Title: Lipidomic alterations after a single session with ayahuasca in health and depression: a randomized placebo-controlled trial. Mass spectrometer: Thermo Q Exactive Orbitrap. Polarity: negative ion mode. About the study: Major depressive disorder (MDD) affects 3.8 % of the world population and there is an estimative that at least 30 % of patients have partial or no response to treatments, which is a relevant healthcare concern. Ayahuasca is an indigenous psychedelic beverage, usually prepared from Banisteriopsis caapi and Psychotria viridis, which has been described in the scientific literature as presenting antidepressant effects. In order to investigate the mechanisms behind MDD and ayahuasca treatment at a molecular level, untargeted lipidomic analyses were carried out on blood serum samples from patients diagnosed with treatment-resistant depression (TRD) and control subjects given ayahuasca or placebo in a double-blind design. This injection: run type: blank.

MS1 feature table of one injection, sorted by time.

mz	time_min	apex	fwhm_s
525.309	8.74	2.7e5	14
621.262	8.74	2.1e5	14
629.339	8.74	2.1e5	6
116.579	8.74	2.0e5	63
694.248	8.74	1.8e5	5
327.254	8.74	1.8e5	9
396.984	8.74	1.5e5	3
641.261	8.75	3.6e5	24
840.577	8.75	2.4e5	14
633.494	8.75	2.1e5	5
853.535	8.75	2.0e5	11
301.129	8.75	1.8e5	12
581.515	8.75	1.7e5	5
447.298	8.75	1.3e5	3
197.020	8.75	1.1e5	6
199.134	8.77	3.0e5	19
691.561	8.77	2.8e5	29
663.529	8.77	2.7e5	4
270.252	8.77	2.6e5	27
418.914	8.77	1.9e5	9
259.155	8.77	1.8e5	8
387.026	8.78	3.4e5	23
157.051	8.78	2.4e5	32
140.972	8.78	2.2e5	19
248.080	8.78	2.1e5	6
213.015	8.78	1.4e5	5
545.284	8.79	3.8e5	37
141.011	8.79	3.3e5	8
228.046	8.79	2.9e5	9
180.067	8.79	2.5e5	20
421.300	8.79	2.4e5	9
224.023	8.79	1.9e5	16
571.316	8.79	1.9e5	6
698.330	8.79	1.8e5	9
347.172	8.79	1.6e5	7
315.181	8.79	1.5e5	9
156.005	8.79	1.5e5	7
116.080	8.79	1.2e5	9
846.621	8.80	3.2e5	46
243.160	8.80	1.7e5	6
237.993	8.81	2.9e5	3
717.462	8.81	2.4e5	51
345.155	8.81	2.1e5	18
401.219	8.81	2.0e5	35
299.149	8.81	1.8e5	4
213.077	8.81	1.6e5	7
214.190	8.81	1.1e5	7
484.264	8.83	3.6e5	23
517.265	8.83	3.0e5	7
640.266	8.83	2.4e5	62
408.286	8.83	2.3e5	30
603.306	8.83	2.2e5	14
285.207	8.83	1.9e5	6
431.228	8.83	1.8e5	16
229.144	8.83	1.6e5	5
341.196	8.84	2.2e5	12
209.004	8.84	2.0e5	39
300.081	8.84	1.7e5	14
269.013	8.84	1.6e5	8
245.997	8.84	1.2e5	8
213.113	8.84	1.1e5	6
319.034	8.85	1.9e5	21
134.865	8.85	1.3e5	4
141.011	8.86	3.4e5	14
199.098	8.86	2.3e5	66
227.129	8.86	1.7e5	6
112.982	8.86	1.7e5	13
567.224	8.87	3.0e5	13
495.345	8.87	2.5e5	6
201.077	8.87	1.6e5	16
241.181	8.87	1.6e5	5
465.033	8.89	4.4e5	22
731.478	8.89	2.8e5	42
558.302	8.89	2.1e5	4
517.302	8.89	2.0e5	21
199.053	8.89	1.5e5	11
387.330	8.89	1.5e5	8
621.262	8.90	3.3e5	17
616.272	8.90	3.1e5	18
116.328	8.90	3.0e5	64
637.306	8.90	2.9e5	19
532.286	8.90	2.3e5	8
271.228	8.90	2.3e5	19
605.251	8.90	2.2e5	14
173.082	8.90	2.0e5	10
778.587	8.90	1.6e5	6
794.569	8.90	1.6e5	5
125.097	8.90	1.5e5	13
695.247	8.90	1.3e5	5
621.298	8.91	3.0e5	29
234.158	8.91	2.1e5	4
437.025	8.91	2.0e5	9
425.365	8.91	1.7e5	6
364.986	8.91	1.4e5	4
234.976	8.91	1.3e5	9
127.040	8.91	1.2e5	11
465.047	8.92	4.0e5	30
487.290	8.92	2.8e5	58
217.108	8.92	2.6e5	25
913.557	8.92	2.6e5	14
141.054	8.92	1.4e5	8
604.252	8.93	4.6e5	11
216.992	8.93	4.1e5	14
519.349	8.93	3.4e5	16
693.301	8.93	2.8e5	21
378.984	8.93	2.4e5	8
116.204	8.93	2.2e5	61
389.291	8.93	2.0e5	89
283.191	8.93	1.7e5	13
156.005	8.93	1.7e5	9
509.333	8.93	1.7e5	4
113.061	8.93	1.4e5	10
365.032	8.94	2.3e5	28
691.339	8.94	2.2e5	13
433.317	8.94	2.1e5	7
460.330	8.94	2.1e5	11
510.353	8.94	2.1e5	6
217.088	8.94	2.1e5	54
665.317	8.94	1.8e5	6
378.059	8.94	1.7e5	5
301.166	8.94	1.5e5	9
158.989	8.94	1.5e5	7
215.010	8.96	2.1e5	101
495.318	8.96	1.8e5	19
216.992	8.97	4.5e5	9
548.298	8.97	3.2e5	5
581.515	8.97	2.3e5	11
209.004	8.97	2.3e5	37
140.972	8.97	2.1e5	44
173.118	8.97	2.0e5	14
257.103	8.97	1.9e5	13
194.989	8.97	1.6e5	7
217.013	8.98	4.6e5	4
417.341	8.98	3.6e5	49
187.134	8.98	3.0e5	4
203.991	8.98	2.4e5	83
224.993	8.98	2.4e5	21
243.124	8.98	2.2e5	23
299.150	8.98	2.1e5	38
466.041	8.98	1.8e5	13
279.039	8.98	1.6e5	4
116.453	8.98	1.5e5	75
299.187	8.98	1.4e5	4
203.029	8.99	2.2e5	16
300.081	8.99	1.7e5	6
300.263	8.99	1.6e5	7
221.999	8.99	1.5e5	7
118.041	8.99	1.1e5	6
304.964	9.00	3.3e5	23
715.286	9.00	2.9e5	51
389.076	9.00	2.7e5	71
434.933	9.00	2.7e5	20
197.963	9.00	1.7e5	6
264.946	9.00	1.6e5	25
131.071	9.00	1.5e5	8
245.103	9.00	1.4e5	6
387.275	9.00	1.2e5	4
293.891	9.00	1.2e5	7
303.145	9.00	1.1e5	6
563.275	9.02	3.4e5	33
597.218	9.02	3.1e5	16
227.129	9.02	2.2e5	6
202.997	9.02	1.7e5	9
389.182	9.02	1.5e5	6
369.301	9.02	1.4e5	5
357.192	9.03	2.5e5	13
465.244	9.03	2.4e5	13
625.287	9.03	2.4e5	38
291.008	9.03	1.7e5	6
301.980	9.03	1.4e5	5
465.582	9.04	4.7e5	8
495.337	9.04	4.5e5	63
698.329	9.04	2.5e5	27
567.224	9.04	2.4e5	6
127.997	9.04	2.3e5	53
842.590	9.04	2.0e5	15
229.144	9.04	1.8e5	8
766.288	9.04	1.7e5	5
364.986	9.04	1.6e5	19
259.155	9.04	1.6e5	6
215.129	9.04	1.4e5	9
331.140	9.05	2.6e5	26
396.984	9.05	2.1e5	13
595.276	9.06	3.8e5	20
839.575	9.06	2.2e5	26
603.306	9.06	2.1e5	13
319.034	9.06	2.1e5	12
801.262	9.06	2.0e5	9
545.229	9.06	1.7e5	6
213.113	9.06	1.3e5	9
256.946	9.06	1.2e5	6
381.374	9.08	4.0e5	4
173.046	9.08	2.3e5	13
731.478	9.08	2.2e5	10
327.254	9.08	2.1e5	13
457.998	9.08	1.8e5	9
664.321	9.08	1.7e5	6
311.901	9.08	1.1e5	6
697.327	9.09	4.1e5	41
637.306	9.09	3.4e5	15
